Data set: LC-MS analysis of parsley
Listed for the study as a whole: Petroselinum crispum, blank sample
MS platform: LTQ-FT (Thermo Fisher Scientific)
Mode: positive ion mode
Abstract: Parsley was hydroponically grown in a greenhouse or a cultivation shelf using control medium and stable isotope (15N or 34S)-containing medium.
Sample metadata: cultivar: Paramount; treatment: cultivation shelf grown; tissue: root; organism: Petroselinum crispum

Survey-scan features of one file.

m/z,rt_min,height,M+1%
712.6529,11.40,2.2e5,-
206.8859,11.40,2.0e5,-
292.8453,11.40,1.9e5,-
878.5776,11.40,1.9e5,-
376.8067,11.40,1.5e5,-
265.1142,11.57,2.2e5,-
489.1561,11.60,2.7e5,-
651.2091,11.60,2.6e5,-
503.1714,11.63,1.6e5,-
665.2243,11.66,3.0e5,29
614.2973,11.69,2.9e5,-
552.8677,11.69,2.6e5,-
691.0798,11.69,2.4e5,-
502.6083,11.69,1.8e5,-
789.8009,11.69,1.4e5,-
873.4134,11.72,2.2e5,-
970.7896,11.72,2.2e5,-
962.2443,11.72,2.1e5,-
967.4224,11.72,2.0e5,-
677.0236,11.72,1.5e5,-
561.1957,11.72,1.4e5,-
147.0759,11.76,3.1e5,-
552.8598,11.76,2.4e5,-
691.0700,11.76,2.3e5,-
562.9530,11.76,2.2e5,-
843.0973,11.76,2.2e5,-
964.8265,11.76,2.1e5,-
517.7171,11.76,2.0e5,-
519.2123,11.76,1.8e5,28
516.9728,11.76,1.8e5,-
1124.1133,11.76,1.6e5,-
552.8492,11.76,1.6e5,-
562.0729,11.76,1.4e5,-
1127.6386,11.76,1.4e5,-
1019.1470,11.76,1.4e5,149
293.1453,11.80,2.8e6,10
731.3527,11.80,6.9e5,48
585.7853,11.80,6.8e5,38
780.0425,11.80,3.0e5,84
614.2821,11.80,2.4e5,-
439.2144,11.80,2.2e5,23
614.7413,11.80,1.9e5,-
1096.5241,11.80,1.5e5,194
502.6002,11.80,1.5e5,-
585.2834,11.83,1.9e6,13
877.4220,11.83,1.1e6,30
877.7559,11.83,6.5e5,81
1023.4906,11.83,5.8e5,53
1023.8243,11.83,5.3e5,14
974.8017,11.83,4.5e5,120
804.3867,11.83,4.2e5,61
926.1117,11.83,3.9e5,144
950.4564,11.83,3.8e5,81
1024.1584,11.83,3.7e5,-
877.9239,11.83,3.7e5,87
658.3177,11.83,2.9e5,61
614.2893,11.83,2.8e5,-
1120.8696,11.83,2.4e5,148
1169.5603,11.83,2.4e5,108
1023.9914,11.83,2.3e5,131
552.8750,11.83,2.1e5,-
1267.2743,11.83,1.9e5,-
1169.8114,11.83,1.8e5,-
612.6464,11.83,1.7e5,-
1206.3264,11.83,1.7e5,84
1170.0622,11.83,1.7e5,117
1315.6273,11.83,1.6e5,87
1279.8623,11.83,1.5e5,-
1218.2495,11.83,1.5e5,133
828.7313,11.87,4.7e5,81
1072.1807,11.87,3.1e5,129
1243.0965,11.87,2.6e5,-
614.3153,11.87,2.5e5,-
552.8850,11.87,2.3e5,-
750.2053,11.87,1.9e5,-
959.6761,11.87,1.7e5,-
560.3212,11.87,1.6e5,-
1133.5449,11.87,1.5e5,-
748.6434,11.87,1.4e5,-
1243.3465,11.87,1.4e5,-
481.1341,11.87,1.4e5,-
1120.6097,11.91,1.7e5,-
585.7747,12.00,1.6e5,-
651.2449,12.03,2.3e5,30
552.8679,12.03,2.0e5,-
490.1760,12.15,2.3e5,19
330.1391,12.18,1.5e5,12
183.0854,12.27,1.7e5,7
365.1650,12.30,3.3e5,12
492.1918,12.30,2.9e5,19
183.0863,12.30,2.1e5,6
183.0856,12.33,2.0e5,9
652.2283,12.36,1.7e6,25
887.2644,12.36,1.8e5,27
543.1315,12.40,1.1e6,17
522.2024,12.40,5.6e5,22
1156.3978,12.40,2.5e5,43
687.2548,12.40,1.7e5,20
685.2390,12.43,8.5e5,24
651.2449,12.43,6.7e5,22
